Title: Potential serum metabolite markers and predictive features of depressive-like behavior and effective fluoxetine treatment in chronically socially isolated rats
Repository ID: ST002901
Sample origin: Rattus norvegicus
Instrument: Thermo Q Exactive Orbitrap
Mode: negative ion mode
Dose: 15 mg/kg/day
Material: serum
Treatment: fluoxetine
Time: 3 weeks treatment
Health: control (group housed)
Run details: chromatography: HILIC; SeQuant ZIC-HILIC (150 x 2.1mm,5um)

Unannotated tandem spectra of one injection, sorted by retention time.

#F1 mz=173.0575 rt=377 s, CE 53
strong (>30%): 58.0297 100.1245 119.0374

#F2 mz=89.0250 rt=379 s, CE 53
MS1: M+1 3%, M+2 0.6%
strong (>30%): 89.0250
weak (<5%): 71.0139 87.0094

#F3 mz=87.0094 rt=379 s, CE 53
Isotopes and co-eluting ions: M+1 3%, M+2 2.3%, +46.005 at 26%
strong (>30%): 87.0095
medium (5-30%): 65.0216 58.4489 51.7794 63.9826

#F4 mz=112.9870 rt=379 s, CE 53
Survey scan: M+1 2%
strong (>30%): 68.9958
medium (5-30%): 77.9514 90.0880
weak (<5%): 75.8978

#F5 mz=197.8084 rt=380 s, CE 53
strong (>30%): 162.8402 141.2876 86.5006 99.3994 71.0234 57.8632 52.1674

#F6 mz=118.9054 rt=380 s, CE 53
strong (>30%): 72.9935 75.0091 73.0297
medium (5-30%): 101.0418 101.0159

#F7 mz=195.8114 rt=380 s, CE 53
strong (>30%): 160.8435
medium (5-30%): 195.8133 126.7028 69.8603 161.4875 174.3008 155.8350 74.5768 87.1999

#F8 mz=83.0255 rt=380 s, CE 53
strong (>30%): 83.0255
medium (5-30%): 71.4600 55.2075 52.4702 75.9891 70.9441

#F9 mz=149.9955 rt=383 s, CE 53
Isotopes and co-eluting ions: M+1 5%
strong (>30%): 149.9964 106.0060 79.5709 126.2887 104.8628 84.3950 56.6561

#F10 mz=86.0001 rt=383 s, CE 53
strong (>30%): 86.0002
medium (5-30%): 62.1236 72.4055 74.5690 64.5815 54.3379 61.5588

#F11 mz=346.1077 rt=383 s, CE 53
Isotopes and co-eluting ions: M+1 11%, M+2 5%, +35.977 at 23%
strong (>30%): 346.1089 91.9758 82.0301 262.2121 59.9119 123.9627 196.8807 334.3963
medium (5-30%): 79.9234

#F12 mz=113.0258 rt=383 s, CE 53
strong (>30%): 68.9959
medium (5-30%): 95.2101 108.3368 54.0954 54.0982 64.2988 66.7814

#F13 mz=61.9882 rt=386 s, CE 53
strong (>30%): 61.9883

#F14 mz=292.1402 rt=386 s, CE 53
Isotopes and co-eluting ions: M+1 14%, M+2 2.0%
strong (>30%): 110.0992 172.0983 59.0136 138.9305 186.0435 71.0138 78.1056 114.1387 77.9453 53.0512

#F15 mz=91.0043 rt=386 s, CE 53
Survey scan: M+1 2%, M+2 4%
strong (>30%): 85.9963

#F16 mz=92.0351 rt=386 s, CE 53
strong (>30%): 92.0353
medium (5-30%): 54.6103 72.7425

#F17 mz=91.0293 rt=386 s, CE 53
strong (>30%): 91.0296 86.0109 67.2397 67.6156 82.5818 84.4237

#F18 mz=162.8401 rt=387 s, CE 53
strong (>30%): 162.8405
medium (5-30%): 55.7391 158.4406 56.9610 77.5958 94.4223 55.5596 77.6018 60.7240 63.5106

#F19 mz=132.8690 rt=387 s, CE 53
strong (>30%): 132.8693 115.0051 71.0140
medium (5-30%): 72.9930 96.0680

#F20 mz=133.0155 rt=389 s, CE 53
strong (>30%): 115.0050 71.0140
medium (5-30%): 133.0157 72.9933 81.8887

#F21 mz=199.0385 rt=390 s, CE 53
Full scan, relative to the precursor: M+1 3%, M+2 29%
strong (>30%): 189.1718 142.9108 165.9761 153.0851

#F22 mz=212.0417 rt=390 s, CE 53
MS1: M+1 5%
strong (>30%): 93.6895 148.7116 151.5784 210.0204 74.1231 81.1264 203.8957 71.3487

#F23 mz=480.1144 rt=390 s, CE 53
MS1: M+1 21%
strong (>30%): 61.9882 344.8861 290.0061
medium (5-30%): 177.8739 221.1783 75.0681

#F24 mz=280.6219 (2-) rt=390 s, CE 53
strong (>30%): 96.9612 79.9577
medium (5-30%): 91.9738 464.2853 280.6214 208.4365 483.0457 438.8564 114.1920 110.0602 66.7911 95.8062 69.9327 73.9411

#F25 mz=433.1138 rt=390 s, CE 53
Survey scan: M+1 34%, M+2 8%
strong (>30%): 91.9744 433.1125 85.0300 420.9960 304.1194 162.0360 200.7866

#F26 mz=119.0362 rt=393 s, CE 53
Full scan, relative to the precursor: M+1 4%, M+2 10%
strong (>30%): 119.0363 75.0091 72.9934

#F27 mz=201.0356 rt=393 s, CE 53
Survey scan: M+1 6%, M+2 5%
strong (>30%): 110.1699 65.0455 64.2491 166.2961 51.4194 61.8839 59.6024 59.3446 53.9716

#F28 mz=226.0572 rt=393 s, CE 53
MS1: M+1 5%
strong (>30%): 82.5003 98.6286 214.0042 79.8864 126.7229 97.3817 55.3661

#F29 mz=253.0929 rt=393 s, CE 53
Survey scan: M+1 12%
strong (>30%): 91.9726 63.0420 90.0971 177.9339

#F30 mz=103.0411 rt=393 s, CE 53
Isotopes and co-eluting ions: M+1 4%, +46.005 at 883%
strong (>30%): 103.0411 59.0137 73.0296 57.0344 88.8941

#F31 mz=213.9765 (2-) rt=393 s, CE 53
strong (>30%): 79.9576 134.0205 173.9985 268.0384 117.0361
medium (5-30%): 63.0241 137.7148 424.5412 156.2644 162.5194 183.7993 190.2186 108.8256 272.4997

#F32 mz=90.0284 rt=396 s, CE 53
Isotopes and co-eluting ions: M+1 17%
strong (>30%): 90.0285
weak (<5%): 74.5586 83.2478 59.5985 78.9422 56.4039

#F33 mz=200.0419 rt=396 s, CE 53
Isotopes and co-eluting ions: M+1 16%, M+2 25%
strong (>30%): 77.6486 62.1137 59.9068 54.5546

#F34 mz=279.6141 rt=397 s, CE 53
strong (>30%): 96.9611 79.9576
medium (5-30%): 80.9656 91.9761
weak (<5%): 106.9823 124.0088 190.0997

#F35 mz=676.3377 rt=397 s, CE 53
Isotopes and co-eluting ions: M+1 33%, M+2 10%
strong (>30%): 91.9756 79.9577 513.2715 512.2751 605.7441 320.0137
medium (5-30%): 229.8602 345.8434 283.1966 213.9448

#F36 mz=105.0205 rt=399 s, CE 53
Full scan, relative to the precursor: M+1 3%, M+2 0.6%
strong (>30%): 105.0206 72.9933 75.0090
medium (5-30%): 59.0137

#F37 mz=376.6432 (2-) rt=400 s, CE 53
strong (>30%): 329.1527 79.9576 376.6431 133.0307
medium (5-30%): 105.0361 466.2631 124.0088 480.2774 106.9822 266.1434 123.1090 85.2479 625.0971 302.9805

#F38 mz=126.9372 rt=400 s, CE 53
strong (>30%): 82.9466 91.9736

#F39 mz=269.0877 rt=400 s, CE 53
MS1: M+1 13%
strong (>30%): 105.0212 50.9163 91.9752 81.1058

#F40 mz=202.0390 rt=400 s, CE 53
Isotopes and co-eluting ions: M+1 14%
strong (>30%): 155.3421 135.2364 67.2123 93.3996 96.2909 54.5538 65.1587 51.4087

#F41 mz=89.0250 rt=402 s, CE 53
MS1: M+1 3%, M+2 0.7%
strong (>30%): 89.0250
weak (<5%): 71.0139 87.0092

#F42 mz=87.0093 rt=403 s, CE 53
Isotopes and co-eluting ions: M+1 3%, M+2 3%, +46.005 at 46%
strong (>30%): 87.0094
medium (5-30%): 62.8783

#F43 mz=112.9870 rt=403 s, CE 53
strong (>30%): 68.9958
medium (5-30%): 69.0347 91.9731
weak (<5%): 101.4264 66.3183 53.8548

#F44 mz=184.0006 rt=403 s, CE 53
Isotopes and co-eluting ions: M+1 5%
strong (>30%): 97.0051 140.0117 97.9892 91.9751 140.9955 86.0609 147.8759 72.9522 56.9911

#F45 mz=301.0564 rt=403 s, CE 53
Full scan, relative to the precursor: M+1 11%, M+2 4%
strong (>30%): 301.0557 71.0141 59.0137 78.9062 125.0251 162.8403

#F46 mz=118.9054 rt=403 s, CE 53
strong (>30%): 72.9934 75.0090
medium (5-30%): 84.0993

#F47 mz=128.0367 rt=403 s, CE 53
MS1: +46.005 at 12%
strong (>30%): 128.0365
medium (5-30%): 121.4146 121.5318 102.0248 77.1690 50.0267

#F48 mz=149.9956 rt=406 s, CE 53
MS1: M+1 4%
strong (>30%): 149.9952 106.0063 136.6881 78.3047 67.6121 83.1874

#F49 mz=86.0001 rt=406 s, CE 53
strong (>30%): 86.0001
medium (5-30%): 74.8496 72.9341 59.8349 52.5542 53.3564

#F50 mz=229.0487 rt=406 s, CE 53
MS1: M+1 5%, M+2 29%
strong (>30%): 97.9166 116.0367 197.6346 63.2474 156.9155 54.1564 55.8736 68.3160 54.5424

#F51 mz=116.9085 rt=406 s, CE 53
strong (>30%): 99.9268
medium (5-30%): 73.0295 66.0859

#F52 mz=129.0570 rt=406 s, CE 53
strong (>30%): 84.9438 113.0638 50.6060 77.2494 76.1743 79.5527 87.4769 108.3532 61.3227 65.9302 59.2697 53.4395 57.1661

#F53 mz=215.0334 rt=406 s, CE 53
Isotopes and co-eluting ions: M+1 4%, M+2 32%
strong (>30%): 213.0586 63.4198 101.1858 92.8486 89.5342 100.1206 50.3718

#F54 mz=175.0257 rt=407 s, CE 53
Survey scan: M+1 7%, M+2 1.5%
strong (>30%): 138.2148 76.3322 129.8090 68.4964 60.1430 54.0271 123.4892 50.3181 51.5269 58.1652 60.3310

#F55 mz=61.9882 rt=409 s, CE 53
strong (>30%): 61.9883

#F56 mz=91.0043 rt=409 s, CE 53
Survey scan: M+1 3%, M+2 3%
strong (>30%): 70.1802 54.5201 65.3523 57.8714 50.8404

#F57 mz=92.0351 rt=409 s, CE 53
strong (>30%): 92.0353
medium (5-30%): 88.6961 81.5764 75.4029 60.7316

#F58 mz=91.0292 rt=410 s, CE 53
strong (>30%): 91.0296 81.4235 83.4513
medium (5-30%): 56.4393

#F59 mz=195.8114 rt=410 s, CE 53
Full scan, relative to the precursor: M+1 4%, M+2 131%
strong (>30%): 160.8432 195.8118
medium (5-30%): 146.3207 85.0563 152.5960 57.8463 56.1768

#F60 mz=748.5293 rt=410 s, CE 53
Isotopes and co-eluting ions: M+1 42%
strong (>30%): 78.9593 748.5303
medium (5-30%): 91.9720 91.9781 512.7601 251.9932 136.8176 500.9615 88.9082 137.8936

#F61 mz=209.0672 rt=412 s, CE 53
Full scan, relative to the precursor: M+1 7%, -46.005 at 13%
strong (>30%): 142.5095 163.9943 91.9749 55.3417 60.8500 52.1210 53.6615 68.8400 89.7928 58.2871 53.3660

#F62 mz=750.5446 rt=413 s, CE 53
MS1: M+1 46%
strong (>30%): 78.9594
medium (5-30%): 528.7101 245.5740 96.4462 388.9044 101.7633 106.2915 92.3955

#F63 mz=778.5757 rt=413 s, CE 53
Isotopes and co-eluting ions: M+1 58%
strong (>30%): 78.9594 778.5786 91.9721
medium (5-30%): 91.9783 543.6910 754.6147 137.9080 279.0848 136.0651 101.1309 96.1012

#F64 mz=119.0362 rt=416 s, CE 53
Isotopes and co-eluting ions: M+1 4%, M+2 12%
strong (>30%): 119.0365 91.9764 72.9934 75.0090

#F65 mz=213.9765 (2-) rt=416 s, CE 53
strong (>30%): 79.9577 268.0377 173.9984
medium (5-30%): 91.9764 211.0411 421.7417 137.9373 132.0219 167.0514 293.1562 394.7581 162.2006 117.9043 76.5137

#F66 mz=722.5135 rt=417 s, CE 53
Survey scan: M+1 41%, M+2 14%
strong (>30%): 722.5135 78.9594
medium (5-30%): 91.9735 559.7055 128.1057 53.0358

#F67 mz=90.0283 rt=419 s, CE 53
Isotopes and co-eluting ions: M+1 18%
strong (>30%): 90.0285
weak (<5%): 73.3784 76.0410

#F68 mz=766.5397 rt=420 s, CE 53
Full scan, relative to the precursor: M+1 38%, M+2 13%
strong (>30%): 766.5408 78.9593
medium (5-30%): 283.2639 140.0128 421.3876 511.9443 312.1846 78.0099

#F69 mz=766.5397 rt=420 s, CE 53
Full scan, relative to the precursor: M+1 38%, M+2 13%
strong (>30%): 78.9594
medium (5-30%): 542.3780 207.1481 280.8070 203.8767 519.1700 260.7669 219.9794

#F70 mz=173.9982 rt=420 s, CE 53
strong (>30%): 91.9769 79.9577
medium (5-30%): 98.4940 91.5799 79.6922 140.6628 76.2890 75.4770 51.7601

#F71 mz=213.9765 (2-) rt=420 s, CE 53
strong (>30%): 79.9578 173.9987
medium (5-30%): 268.0378 174.5004 91.9749 239.0348 410.9994 104.8430 125.8869 114.9365 280.9697 75.7509 261.5078 61.2242

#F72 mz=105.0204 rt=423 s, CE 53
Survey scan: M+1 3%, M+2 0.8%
strong (>30%): 105.0205 72.9933 91.9743
medium (5-30%): 75.0090 59.0136

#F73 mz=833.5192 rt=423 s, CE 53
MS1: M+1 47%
strong (>30%): 78.9593 833.5206
medium (5-30%): 255.2326 279.2315 96.9705
weak (<5%): 152.9980 241.0131 193.0666 650.7349

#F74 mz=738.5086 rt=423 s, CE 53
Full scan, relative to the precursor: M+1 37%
strong (>30%): 78.9594 738.5087
medium (5-30%): 722.4930 124.0492

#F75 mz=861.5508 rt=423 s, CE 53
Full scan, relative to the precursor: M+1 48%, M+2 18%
strong (>30%): 78.9594
medium (5-30%): 283.2660 284.2692 96.9706
weak (<5%): 279.2325 241.0132 456.1633 196.7821 342.0711 591.7645

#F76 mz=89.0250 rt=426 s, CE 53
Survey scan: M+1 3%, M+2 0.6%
strong (>30%): 89.0251
weak (<5%): 71.0139 87.0094

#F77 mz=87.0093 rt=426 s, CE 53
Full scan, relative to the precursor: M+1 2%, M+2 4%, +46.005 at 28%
strong (>30%): 87.0095
medium (5-30%): 77.6635 67.4163 84.3098 55.5251 50.4613 52.9123

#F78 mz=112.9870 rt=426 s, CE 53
strong (>30%): 68.9958 91.9767
medium (5-30%): 93.3719 104.8094 64.3829 111.1853 111.0455 58.8678 75.5280

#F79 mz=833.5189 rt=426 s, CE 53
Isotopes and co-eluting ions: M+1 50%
strong (>30%): 78.9594
medium (5-30%): 91.9751 255.2331 96.9707 279.2317 256.2364 241.0128 280.2373 152.9966
weak (<5%): 790.4846 636.3554 282.9298 469.0804 89.0407

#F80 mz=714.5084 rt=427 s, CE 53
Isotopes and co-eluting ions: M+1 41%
strong (>30%): 714.5071 78.9594 279.2337
medium (5-30%): 255.2341 260.9773 526.8292 165.1297 120.9659 77.9589 152.9130

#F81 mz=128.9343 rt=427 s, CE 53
strong (>30%): 91.9731
medium (5-30%): 108.3621 63.1495 54.2201 54.4025 65.0909 57.3733 56.1707

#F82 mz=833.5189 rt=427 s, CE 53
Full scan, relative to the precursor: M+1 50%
strong (>30%): 78.9593
medium (5-30%): 91.9748 255.2339 281.2478 96.9705
weak (<5%): 292.8479 110.0853 152.9061 489.7528 152.9972 80.9639 92.0244 66.0445

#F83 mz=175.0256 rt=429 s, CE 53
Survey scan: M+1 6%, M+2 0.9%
strong (>30%): 87.0095 167.5759 150.3098 104.5211
medium (5-30%): 52.8067 132.6503 67.1125 66.9379 90.3121 52.5499 51.9605 56.5370

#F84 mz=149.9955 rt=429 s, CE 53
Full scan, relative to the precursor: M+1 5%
strong (>30%): 149.9959 91.9725 93.3679 75.3862 111.1888 91.4520 57.2366 61.5007 56.3540

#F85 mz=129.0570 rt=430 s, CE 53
strong (>30%): 83.6625 81.3071 60.7454

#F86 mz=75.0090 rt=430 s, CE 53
strong (>30%): 75.0091
medium (5-30%): 72.7513 56.5947 58.9326 51.2862

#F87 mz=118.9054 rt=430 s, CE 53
strong (>30%): 72.9933 75.0092 63.8533

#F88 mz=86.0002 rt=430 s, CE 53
strong (>30%): 86.0002
medium (5-30%): 85.4289

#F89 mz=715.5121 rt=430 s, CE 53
strong (>30%): 91.9725 91.9779 78.9593 715.5118 479.8204 381.8650 135.9443

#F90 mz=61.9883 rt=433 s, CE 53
strong (>30%): 61.9883

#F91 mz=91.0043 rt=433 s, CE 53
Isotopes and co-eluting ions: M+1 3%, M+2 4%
strong (>30%): 51.0548 51.2768 69.3605 75.7413
